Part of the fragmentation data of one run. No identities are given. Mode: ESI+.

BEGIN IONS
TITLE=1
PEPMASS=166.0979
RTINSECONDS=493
84.042 20
123.087 6
124.085 100
125.067 5
148.084 14
166.095 95
END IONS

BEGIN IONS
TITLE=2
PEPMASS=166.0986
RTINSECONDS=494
84.044 12
124.085 88
124.955 7
125.090 13
148.090 10
166.097 100
END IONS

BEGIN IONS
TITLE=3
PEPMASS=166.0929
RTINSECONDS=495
83.058 6
93.063 7
111.065 7
120.963 5
123.091 6
124.086 57
125.069 5
125.088 10
149.066 3
149.091 6
164.080 4
166.095 100
END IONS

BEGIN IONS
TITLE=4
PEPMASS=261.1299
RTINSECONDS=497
147.066 7
175.060 28
176.068 10
241.233 9
261.131 100
END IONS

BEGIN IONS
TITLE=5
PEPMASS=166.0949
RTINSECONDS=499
85.038 3
124.086 61
125.068 7
138.077 2
151.010 2
154.992 2
166.097 100
END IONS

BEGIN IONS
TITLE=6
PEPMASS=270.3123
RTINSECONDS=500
83.088 11
99.112 7
226.243 6
230.139 6
270.313 100
END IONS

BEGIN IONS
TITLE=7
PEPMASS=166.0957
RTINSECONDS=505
109.098 6
120.080 4
123.094 7
124.086 89
166.097 100
END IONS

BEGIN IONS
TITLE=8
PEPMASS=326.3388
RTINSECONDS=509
156.142 8
207.175 10
214.093 5
248.137 9
282.328 7
284.294 98
285.301 20
308.112 6
310.313 5
326.340 100
END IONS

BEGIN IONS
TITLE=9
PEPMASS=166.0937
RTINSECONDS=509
81.049 5
82.064 4
84.045 4
123.075 7
124.086 72
125.068 10
125.091 5
148.085 8
166.095 100
END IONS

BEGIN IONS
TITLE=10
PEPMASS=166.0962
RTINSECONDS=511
84.047 3
85.041 2
121.064 3
123.846 3
123.922 5
124.064 4
124.086 87
124.111 9
125.069 8
166.095 100
END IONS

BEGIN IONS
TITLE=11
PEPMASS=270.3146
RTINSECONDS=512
117.018 7
172.112 7
270.312 100
END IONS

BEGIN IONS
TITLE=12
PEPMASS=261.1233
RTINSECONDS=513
74.961 9
125.069 7
153.095 9
175.064 25
181.012 12
189.073 13
201.096 9
217.118 11
261.127 100
END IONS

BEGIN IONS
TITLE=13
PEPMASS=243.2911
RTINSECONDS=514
85.101 77
185.079 26
243.288 100
END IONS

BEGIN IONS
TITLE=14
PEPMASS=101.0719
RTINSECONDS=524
84.041 5
101.070 100
END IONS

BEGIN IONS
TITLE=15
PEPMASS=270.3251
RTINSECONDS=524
167.133 69
212.879 56
214.144 91
230.141 100
252.124 72
END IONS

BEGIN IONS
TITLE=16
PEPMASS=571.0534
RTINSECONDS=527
117.092 10
137.126 9
175.130 13
186.025 10
194.011 9
205.140 10
233.174 20
244.167 11
302.717 14
311.292 9
362.874 15
568.571 14
569.319 28
571.059 100
END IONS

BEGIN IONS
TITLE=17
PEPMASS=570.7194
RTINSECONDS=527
83.048 11
99.083 11
101.068 8
114.089 11
117.090 8
175.128 9
190.132 9
284.288 11
302.203 14
553.444 8
567.449 9
568.414 9
568.570 25
570.719 100
END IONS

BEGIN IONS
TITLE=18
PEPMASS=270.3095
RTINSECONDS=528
85.102 69
137.054 69
171.023 97
188.105 97
190.099 100
212.108 53
224.103 75
231.120 78
251.134 62
END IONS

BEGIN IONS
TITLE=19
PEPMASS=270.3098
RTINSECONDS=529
85.102 100
148.072 30
228.098 32
254.205 30
END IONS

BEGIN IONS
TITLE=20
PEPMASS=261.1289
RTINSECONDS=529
137.005 4
146.054 4
146.154 6
147.068 8
149.147 6
175.064 13
189.091 5
191.103 5
203.093 6
259.111 4
261.131 100
END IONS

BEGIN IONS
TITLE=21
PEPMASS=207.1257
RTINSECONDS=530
83.063 10
109.077 10
110.057 6
124.081 8
125.088 9
137.086 5
148.084 29
161.089 7
165.114 36
166.097 11
167.108 9
190.106 6
207.124 100
END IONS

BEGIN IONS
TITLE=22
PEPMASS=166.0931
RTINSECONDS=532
83.058 2
85.037 2
123.953 3
124.085 41
125.064 2
139.123 3
150.050 2
166.096 100
END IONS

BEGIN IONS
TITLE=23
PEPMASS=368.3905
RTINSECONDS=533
95.085 7
153.089 7
165.038 5
167.142 5
195.117 6
207.204 6
324.313 7
355.061 7
368.393 100
END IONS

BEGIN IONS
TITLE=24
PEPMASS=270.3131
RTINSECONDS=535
124.085 5
162.116 4
227.078 6
228.118 4
270.314 100
END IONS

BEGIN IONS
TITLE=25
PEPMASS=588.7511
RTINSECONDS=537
81.031 67
149.070 29
157.100 29
177.112 29
208.142 40
215.143 100
228.817 33
310.287 30
361.004 29
365.128 42
366.265 31
567.273 39
580.171 40
584.234 37
END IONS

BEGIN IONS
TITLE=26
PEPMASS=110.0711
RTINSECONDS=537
109.076 100
110.069 83
END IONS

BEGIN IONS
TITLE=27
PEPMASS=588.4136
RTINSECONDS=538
80.948 32
99.078 46
117.089 100
124.110 42
154.086 31
155.062 34
178.117 29
186.126 90
215.142 90
247.827 30
255.198 31
493.997 39
574.882 37
585.469 30
END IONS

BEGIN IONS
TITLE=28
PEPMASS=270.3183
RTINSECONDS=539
85.099 3
95.085 4
123.120 10
190.113 3
213.144 3
268.280 3
270.315 100
END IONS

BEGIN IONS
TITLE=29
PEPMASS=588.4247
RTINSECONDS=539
81.029 90
148.086 42
152.118 43
175.128 59
185.022 59
186.120 52
213.105 39
244.166 100
249.096 41
310.304 52
399.126 37
409.256 41
419.125 62
586.548 48
END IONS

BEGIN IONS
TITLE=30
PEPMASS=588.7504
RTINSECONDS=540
99.081 62
175.092 30
175.131 89
176.136 38
186.130 43
217.098 29
233.169 100
248.163 57
258.156 29
287.865 39
305.864 31
380.744 30
506.335 30
586.662 30
END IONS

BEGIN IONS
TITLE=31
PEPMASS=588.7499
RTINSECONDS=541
81.029 72
117.090 100
149.046 42
176.791 49
183.105 49
185.116 49
215.143 44
248.163 49
254.107 76
447.286 81
467.310 67
531.970 58
555.990 45
582.695 55
END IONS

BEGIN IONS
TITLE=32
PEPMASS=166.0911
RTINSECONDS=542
82.063 5
84.046 6
94.039 3
111.080 3
122.091 5
124.086 100
125.083 15
147.092 4
148.089 9
END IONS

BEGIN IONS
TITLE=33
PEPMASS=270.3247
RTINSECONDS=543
85.096 66
99.113 62
139.046 66
145.022 66
153.087 56
199.148 66
228.087 69
230.138 84
239.151 81
252.069 100
END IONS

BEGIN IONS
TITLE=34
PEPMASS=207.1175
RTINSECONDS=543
83.058 9
101.068 6
124.094 13
148.085 28
149.080 7
150.069 7
165.091 8
165.111 36
166.093 11
166.113 14
179.128 6
207.121 100
END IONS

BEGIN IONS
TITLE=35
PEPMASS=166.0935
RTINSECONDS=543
82.065 1
83.060 4
84.042 4
107.045 2
123.093 4
124.087 47
124.960 2
125.077 5
136.096 1
141.888 3
148.086 4
149.070 5
150.066 1
166.097 100
END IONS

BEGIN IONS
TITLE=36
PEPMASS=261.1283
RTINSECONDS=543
90.974 8
146.060 37
147.070 16
149.136 10
152.070 12
161.048 13
163.143 13
175.061 17
188.068 21
192.134 12
203.880 15
219.188 15
231.026 12
261.130 100
END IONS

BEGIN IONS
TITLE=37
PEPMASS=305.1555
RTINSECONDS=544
261.112 4
280.101 5
287.111 6
305.159 100
END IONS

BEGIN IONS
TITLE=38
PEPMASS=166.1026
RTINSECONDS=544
83.059 3
84.040 3
107.058 3
123.057 5
123.087 3
124.050 2
124.087 100
125.066 10
125.087 7
148.086 6
149.068 6
149.092 5
150.064 4
151.010 4
END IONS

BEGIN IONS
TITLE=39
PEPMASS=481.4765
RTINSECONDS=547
81.097 25
124.936 27
177.105 49
198.180 39
225.232 50
226.220 36
227.214 33
254.278 32
282.285 30
299.293 36
300.307 26
465.294 26
479.321 55
481.475 100
END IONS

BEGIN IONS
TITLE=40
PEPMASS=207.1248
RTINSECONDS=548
83.059 10
124.090 34
147.084 8
148.085 38
150.065 12
164.123 9
165.087 9
165.111 74
166.095 13
166.117 23
176.084 6
181.130 6
190.094 9
207.122 100
END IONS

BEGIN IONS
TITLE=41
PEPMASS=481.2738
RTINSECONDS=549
80.951 41
98.983 100
123.114 52
148.048 66
151.072 41
183.206 41
197.208 53
226.212 98
251.022 41
291.218 53
295.160 50
342.770 43
463.458 50
479.318 79
END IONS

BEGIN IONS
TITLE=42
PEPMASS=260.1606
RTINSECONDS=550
146.058 10
146.078 7
149.107 6
150.062 7
150.098 5
160.083 6
175.061 22
188.067 4
201.146 4
258.137 8
258.283 6
260.162 100
END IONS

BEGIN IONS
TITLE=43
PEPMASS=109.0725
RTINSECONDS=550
108.052 4
109.075 100
END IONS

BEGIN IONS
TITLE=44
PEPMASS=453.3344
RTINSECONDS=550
80.953 9
98.980 8
187.035 50
188.113 10
205.118 7
217.076 9
307.021 7
347.173 7
393.214 13
396.120 11
398.667 8
451.206 45
451.237 24
453.331 100
END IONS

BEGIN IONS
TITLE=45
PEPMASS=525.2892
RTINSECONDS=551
98.982 9
181.949 11
190.898 50
191.902 17
208.916 9
257.070 9
326.768 8
406.235 12
511.349 8
512.374 11
522.596 61
523.293 13
523.602 29
525.287 100
END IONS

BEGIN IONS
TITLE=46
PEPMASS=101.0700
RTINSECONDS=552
100.076 19
101.069 100
101.106 3
END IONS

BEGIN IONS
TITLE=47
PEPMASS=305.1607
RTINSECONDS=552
104.010 4
113.020 6
135.111 5
212.234 9
303.146 9
305.158 100
END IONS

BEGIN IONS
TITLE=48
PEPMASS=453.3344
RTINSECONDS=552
85.099 5
98.983 12
171.009 5
187.035 31
188.029 6
205.048 6
225.049 7
268.294 4
284.816 5
409.311 6
435.356 4
450.733 5
451.211 26
453.332 100
END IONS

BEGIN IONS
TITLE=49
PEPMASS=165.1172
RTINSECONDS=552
82.065 5
83.058 3
84.044 8
97.052 4
106.062 4
124.087 100
125.089 5
148.085 6
END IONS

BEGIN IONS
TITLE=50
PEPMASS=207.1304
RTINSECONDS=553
83.059 23
124.090 8
140.065 7
148.018 10
148.084 44
149.091 7
150.067 12
165.110 100
166.078 7
166.097 19
END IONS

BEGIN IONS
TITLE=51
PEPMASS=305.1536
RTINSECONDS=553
91.052 15
113.059 5
136.103 8
165.914 6
186.875 6
217.145 9
255.112 5
262.829 7
264.040 6
264.233 5
286.125 9
303.233 6
305.158 100
END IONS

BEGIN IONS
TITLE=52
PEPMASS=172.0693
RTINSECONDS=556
87.980 6
111.054 17
113.032 6
113.072 6
130.060 100
172.070 50
END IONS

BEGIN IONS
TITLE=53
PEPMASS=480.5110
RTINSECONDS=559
98.983 26
147.119 36
148.046 34
163.112 23
232.966 25
276.035 22
283.173 21
284.812 21
327.008 24
380.366 22
422.215 30
461.320 50
478.527 24
480.517 100
END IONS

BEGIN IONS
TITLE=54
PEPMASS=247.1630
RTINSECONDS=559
80.948 9
124.085 100
125.088 28
157.068 11
163.102 7
165.114 15
206.061 9
206.136 23
END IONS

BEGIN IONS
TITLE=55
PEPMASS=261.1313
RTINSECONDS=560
90.977 5
95.047 8
152.088 6
175.061 26
199.068 5
218.068 7
233.122 6
261.130 100
END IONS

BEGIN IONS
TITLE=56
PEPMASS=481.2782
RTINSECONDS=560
89.058 22
98.987 47
113.132 22
148.044 37
203.128 18
228.232 48
256.261 19
259.044 22
323.123 21
478.454 19
479.180 32
479.261 76
479.322 100
479.527 18
END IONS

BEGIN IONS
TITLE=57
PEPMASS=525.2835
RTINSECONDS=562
116.070 9
188.909 8
190.900 74
208.908 8
271.208 7
355.113 7
373.774 10
384.996 7
424.358 12
465.315 8
522.526 8
522.596 34
523.598 35
525.289 100
END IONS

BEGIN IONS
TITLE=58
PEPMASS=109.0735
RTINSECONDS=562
98.512 6
109.075 100
END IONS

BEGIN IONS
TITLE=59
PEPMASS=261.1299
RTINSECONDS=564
82.023 4
147.091 5
161.057 7
175.056 14
176.063 4
188.067 7
188.124 3
215.098 4
229.106 4
259.141 8
261.131 100
END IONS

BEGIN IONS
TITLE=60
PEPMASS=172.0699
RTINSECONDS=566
113.036 8
130.033 5
130.060 100
172.071 18
END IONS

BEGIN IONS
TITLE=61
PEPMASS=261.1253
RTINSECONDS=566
90.972 5
123.041 3
123.952 2
124.093 3
133.052 3
136.037 4
175.060 18
177.064 4
186.056 3
203.082 3
216.149 3
219.090 3
244.155 4
261.129 100
END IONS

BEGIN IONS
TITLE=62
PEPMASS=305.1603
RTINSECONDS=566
91.047 85
140.065 53
152.004 65
155.968 87
182.092 100
190.018 90
245.073 40
247.194 53
252.877 75
260.834 40
301.099 47
303.146 87
END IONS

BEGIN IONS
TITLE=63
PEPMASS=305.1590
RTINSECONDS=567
91.054 100
125.086 42
155.963 28
164.908 28
180.104 26
190.015 35
191.010 38
228.039 23
230.081 28
291.078 39
303.110 48
303.151 62
303.318 43
END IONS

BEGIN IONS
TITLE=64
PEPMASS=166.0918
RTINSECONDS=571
81.042 3
83.048 2
84.042 7
98.061 2
107.058 4
124.085 100
125.067 7
125.086 7
148.086 12
149.080 3
150.103 3
END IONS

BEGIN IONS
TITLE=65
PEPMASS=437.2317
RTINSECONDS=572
98.983 100
116.992 3
135.117 2
211.052 2
266.993 2
421.345 2
435.227 4
437.234 42
END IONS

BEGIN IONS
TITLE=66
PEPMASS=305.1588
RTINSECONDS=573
80.945 9
91.054 18
96.076 7
121.064 5
144.937 5
146.845 7
148.929 6
151.012 7
178.022 4
212.234 11
218.918 5
262.108 5
303.143 19
305.155 100
END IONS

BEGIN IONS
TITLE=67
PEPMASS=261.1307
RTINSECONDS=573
105.001 5
138.132 5
146.062 4
175.059 6
186.071 5
188.065 10
189.086 4
217.104 3
219.111 5
233.199 4
261.130 100
END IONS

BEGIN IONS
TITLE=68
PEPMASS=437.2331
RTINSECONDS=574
79.055 3
80.976 3
93.070 3
98.958 4
98.983 100
116.984 3
170.030 4
190.018 4
246.930 3
267.171 5
267.894 3
270.313 3
374.894 3
437.236 65
END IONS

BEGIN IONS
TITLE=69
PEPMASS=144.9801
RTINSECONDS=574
86.034 3
87.017 8
103.953 4
104.029 6
104.043 7
121.965 100
125.968 4
128.064 5
128.084 6
129.028 5
131.961 19
144.980 20
END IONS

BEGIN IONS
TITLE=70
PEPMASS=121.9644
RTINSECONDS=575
121.963 42
122.070 100
122.096 78
122.242 17
END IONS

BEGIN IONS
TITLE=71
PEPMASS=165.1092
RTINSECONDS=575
83.060 9
107.059 3
107.963 3
122.070 3
124.086 77
125.070 7
125.094 9
131.058 2
137.105 4
148.087 3
149.073 3
163.206 3
165.113 100
END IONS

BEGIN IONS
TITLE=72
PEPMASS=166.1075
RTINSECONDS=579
83.060 5
84.044 3
84.062 2
107.012 2
107.064 3
123.076 2
124.087 100
125.071 10
125.088 13
139.092 3
148.087 7
END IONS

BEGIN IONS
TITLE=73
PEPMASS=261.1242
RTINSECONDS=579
90.975 98
124.085 42
147.078 58
173.083 56
175.061 100
176.087 54
201.768 69
220.142 44
242.093 46
242.141 56
245.151 40
256.948 69
END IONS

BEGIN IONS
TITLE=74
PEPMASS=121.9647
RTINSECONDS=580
81.044 27
82.063 59
83.061 57
121.962 100
END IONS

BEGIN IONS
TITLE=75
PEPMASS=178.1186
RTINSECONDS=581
119.049 13
121.074 4
124.078 5
136.082 3
137.093 7
137.111 5
178.120 100
END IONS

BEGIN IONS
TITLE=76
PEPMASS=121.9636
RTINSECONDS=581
95.870 14
121.967 100
END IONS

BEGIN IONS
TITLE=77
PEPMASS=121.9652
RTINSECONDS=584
81.043 23
103.955 24
105.070 33
121.965 100
END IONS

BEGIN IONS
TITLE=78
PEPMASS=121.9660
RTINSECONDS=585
79.052 19
93.040 17
121.965 100
END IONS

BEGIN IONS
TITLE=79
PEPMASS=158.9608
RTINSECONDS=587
90.976 100
117.066 9
157.087 5
END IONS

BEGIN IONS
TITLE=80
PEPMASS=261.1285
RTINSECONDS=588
90.974 12
91.981 3
150.978 3
193.015 4
201.043 3
203.114 4
204.115 4
220.027 3
220.135 5
259.120 3
259.280 5
261.130 100
END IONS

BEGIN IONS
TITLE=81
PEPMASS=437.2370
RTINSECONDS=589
98.983 63
100.989 6
116.995 5
184.887 5
190.009 5
230.991 5
239.157 5
253.093 5
257.999 4
298.990 5
301.015 4
328.103 5
435.168 4
437.238 100
END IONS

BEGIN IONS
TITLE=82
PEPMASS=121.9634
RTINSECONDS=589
106.066 22
106.760 17
107.689 13
121.964 100
END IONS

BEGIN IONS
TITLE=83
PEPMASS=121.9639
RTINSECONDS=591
121.073 28
121.964 100
122.072 37
122.095 69
END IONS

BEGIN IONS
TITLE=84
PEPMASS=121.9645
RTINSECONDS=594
107.060 22
121.967 100
END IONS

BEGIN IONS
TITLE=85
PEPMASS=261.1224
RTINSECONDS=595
90.974 100
158.969 71
159.089 35
175.064 44
175.996 58
188.069 35
194.097 47
244.173 29
END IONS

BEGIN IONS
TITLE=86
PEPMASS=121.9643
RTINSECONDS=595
95.061 17
121.965 100
END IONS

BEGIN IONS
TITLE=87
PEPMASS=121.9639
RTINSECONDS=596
121.084 10
121.964 100
122.072 33
122.089 15
END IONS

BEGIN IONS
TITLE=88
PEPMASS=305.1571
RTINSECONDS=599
92.056 4
113.061 6
151.016 5
168.036 7
168.998 6
169.983 4
170.028 5
190.010 10
212.234 8
249.164 5
258.001 3
302.038 6
303.142 5
305.158 100
END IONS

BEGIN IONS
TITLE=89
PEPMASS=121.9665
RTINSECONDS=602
121.074 4
121.965 100
122.069 8
122.098 19
END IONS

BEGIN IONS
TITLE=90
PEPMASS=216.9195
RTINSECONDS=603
80.948 100
82.945 26
135.086 27
148.935 34
158.060 23
215.124 18
END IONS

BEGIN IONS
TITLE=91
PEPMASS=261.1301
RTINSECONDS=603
118.063 7
125.921 3
126.028 4
133.086 6
175.059 8
176.105 5
201.115 6
206.118 5
239.996 8
261.129 100
END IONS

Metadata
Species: Homo sapiens
Acquired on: maXis
Preparation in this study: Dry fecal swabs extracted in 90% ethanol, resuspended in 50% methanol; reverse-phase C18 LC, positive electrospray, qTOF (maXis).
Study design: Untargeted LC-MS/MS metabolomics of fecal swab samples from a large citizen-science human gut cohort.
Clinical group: unhealthy (not otherwise specified)
Material: feces
Extract: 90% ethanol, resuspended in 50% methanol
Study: AmericanGut3K dataset
Tags: Fecal
MassIVE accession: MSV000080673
